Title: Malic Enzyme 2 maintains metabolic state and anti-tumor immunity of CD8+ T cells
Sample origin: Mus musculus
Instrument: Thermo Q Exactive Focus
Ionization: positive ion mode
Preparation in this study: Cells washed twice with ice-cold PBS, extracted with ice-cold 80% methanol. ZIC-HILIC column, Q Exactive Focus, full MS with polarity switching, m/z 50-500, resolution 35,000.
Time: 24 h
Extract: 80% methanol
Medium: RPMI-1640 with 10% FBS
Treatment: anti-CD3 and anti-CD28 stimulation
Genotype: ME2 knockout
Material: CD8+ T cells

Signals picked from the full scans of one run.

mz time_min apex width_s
538.423 7.89 2.4e5 4
343.005 7.89 2.1e5 116
402.358 7.89 1.5e5 6
108.081 7.89 1.1e5 238
510.355 7.90 1.9e6 5
716.543 7.90 3.0e5 157
268.263 7.90 3.0e5 7
101.071 7.90 2.7e5 9
506.360 7.90 1.5e5 10
341.008 7.90 1.2e5 107
825.064 7.90 1.2e5 47
130.065 7.90 1.1e5 25
520.340 7.92 1.2e6 6
510.391 7.92 9.3e5 5
508.340 7.92 3.5e5 6
116.071 7.92 2.8e5 66
478.329 7.92 2.8e5 4
184.073 7.92 2.6e5 8
341.305 7.92 1.5e5 7
368.028 7.92 1.4e5 25
344.228 7.92 1.1e5 22
494.324 7.93 2.2e6 5
508.376 7.93 1.3e6 5
518.321 7.93 1.2e6 5
660.064 7.93 8.2e5 202
79.008 7.93 5.8e5 27
480.308 7.93 5.5e5 6
664.058 7.93 3.1e5 179
230.248 7.93 2.1e5 6
504.306 7.93 1.9e5 6
732.000 7.93 1.6e5 128
719.538 7.93 1.6e5 11
735.993 7.93 1.6e5 67
504.012 7.93 1.1e5 48
751.597 7.93 1.1e5 5
281.095 7.95 4.1e5 7
556.535 7.95 2.2e5 112
392.052 7.95 2.1e5 105
733.996 7.95 2.1e5 82
345.002 7.95 1.7e5 131
432.280 7.95 1.5e5 24
476.306 7.95 1.3e5 17
313.274 7.95 1.2e5 5
654.072 7.95 1.1e5 37
454.293 7.97 1.7e6 5
468.308 7.97 1.7e6 5
388.254 7.97 1.3e5 20
301.285 7.98 8.3e5 6
440.313 7.98 3.2e5 5
240.232 7.98 2.9e5 7
454.329 8.00 1.5e5 4
720.020 8.03 4.4e5 284
86.060 8.04 5.8e5 32
124.087 8.04 2.4e5 32
716.027 8.06 4.2e5 286
120.982 8.06 1.1e5 71
570.283 8.09 1.4e5 6
718.023 8.10 5.4e5 285
526.314 8.12 3.3e5 5
714.029 8.12 2.5e5 60
524.298 8.12 1.3e5 6
361.274 8.15 2.5e5 5
177.043 8.16 1.9e6 17
87.092 8.16 5.1e5 48
621.303 8.16 1.4e5 6
202.180 8.18 7.6e5 7
137.046 8.18 1.4e5 14
583.324 8.20 1.8e5 5
601.335 8.21 1.5e5 5
540.330 8.23 1.1e5 8
146.980 8.26 8.3e5 139
562.343 8.26 1.9e5 8
130.159 8.27 3.9e5 27
722.017 8.27 2.5e5 192
139.050 8.27 1.6e5 17
268.104 8.29 2.7e5 17
121.040 8.29 1.1e5 17
606.370 8.32 2.7e5 15
198.010 8.32 2.2e5 28
584.357 8.32 2.0e5 17
144.982 8.33 1.9e6 41
628.383 8.33 3.0e5 15
115.957 8.35 8.6e5 28
174.995 8.35 5.0e5 30
117.954 8.35 2.8e5 29
170.958 8.35 2.7e5 27
132.984 8.35 2.6e5 28
133.968 8.35 2.1e5 25
176.992 8.35 1.5e5 27
114.066 8.36 2.1e6 23
672.409 8.36 3.9e5 9
156.984 8.38 1.9e6 28
650.396 8.38 3.2e5 13
152.983 8.38 1.4e5 23
168.961 8.39 3.8e5 30
694.422 8.39 3.6e5 8
121.966 8.39 2.9e5 93
161.987 8.39 1.1e5 28
716.436 8.41 3.1e5 9
123.964 8.41 1.3e5 75
